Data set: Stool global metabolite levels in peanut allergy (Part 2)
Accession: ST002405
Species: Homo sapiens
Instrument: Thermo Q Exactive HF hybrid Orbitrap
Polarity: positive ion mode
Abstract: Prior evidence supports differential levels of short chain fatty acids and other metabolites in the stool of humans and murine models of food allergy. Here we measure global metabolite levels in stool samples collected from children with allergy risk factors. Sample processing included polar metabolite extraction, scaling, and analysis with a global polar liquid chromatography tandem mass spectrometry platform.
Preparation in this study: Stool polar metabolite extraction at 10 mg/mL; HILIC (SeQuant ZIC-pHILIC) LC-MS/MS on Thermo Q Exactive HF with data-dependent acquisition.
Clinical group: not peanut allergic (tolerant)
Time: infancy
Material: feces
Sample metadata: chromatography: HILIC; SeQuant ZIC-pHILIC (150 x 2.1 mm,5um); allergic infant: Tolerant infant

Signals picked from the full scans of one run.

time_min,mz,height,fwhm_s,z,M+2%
11.97,187.1806,2.0e5,6,-,-
11.99,76.0400,5.5e5,6,-,-
11.99,101.0419,4.9e5,15,-,-
11.99,118.0998,4.4e5,21,-,-
11.99,142.0867,3.5e5,16,-,-
11.99,100.0947,2.5e5,15,-,-
11.99,135.0482,2.1e5,6,-,-
11.99,118.0533,1.9e5,19,-,-
11.99,166.0713,1.6e5,13,-,-
11.99,170.0446,1.4e5,7,-,-
12.02,266.1220,5.2e5,27,1,-
12.02,139.0552,2.7e5,13,-,-
12.02,118.4876,1.7e5,9,-,-
12.02,333.1862,1.4e5,17,-,-
12.04,460.2002,5.3e5,24,-,-
12.04,301.1494,3.2e5,13,-,-
12.04,187.1809,2.8e5,12,-,-
12.04,162.0757,2.4e5,10,-,-
12.04,149.1173,2.2e5,16,-,-
12.04,121.0942,2.1e5,16,-,-
12.04,355.0131,2.0e5,7,-,-
12.04,238.0912,1.8e5,13,-,-
12.04,349.2103,1.7e5,13,-,-
12.04,120.0868,1.4e5,7,-,-
12.04,325.1124,1.3e5,6,-,-
12.04,361.2446,1.2e5,6,2,-
12.04,100.1126,1.1e5,12,-,-
12.06,266.1244,5.7e5,23,1,-
12.06,118.1332,4.1e5,9,-,-
12.06,355.0093,3.4e5,12,-,-
12.06,139.0556,2.0e5,9,-,-
12.06,305.1341,1.5e5,11,-,-
12.06,230.1509,1.1e5,8,-,-
12.09,216.0641,3.7e5,15,-,-
12.09,144.9826,2.4e5,7,-,-
12.09,354.2849,1.6e5,8,-,-
12.09,350.1672,1.5e5,9,-,-
12.09,333.1891,1.3e5,6,-,-
12.09,236.6418,1.1e5,7,-,-
12.09,100.0585,1.0e5,10,-,-
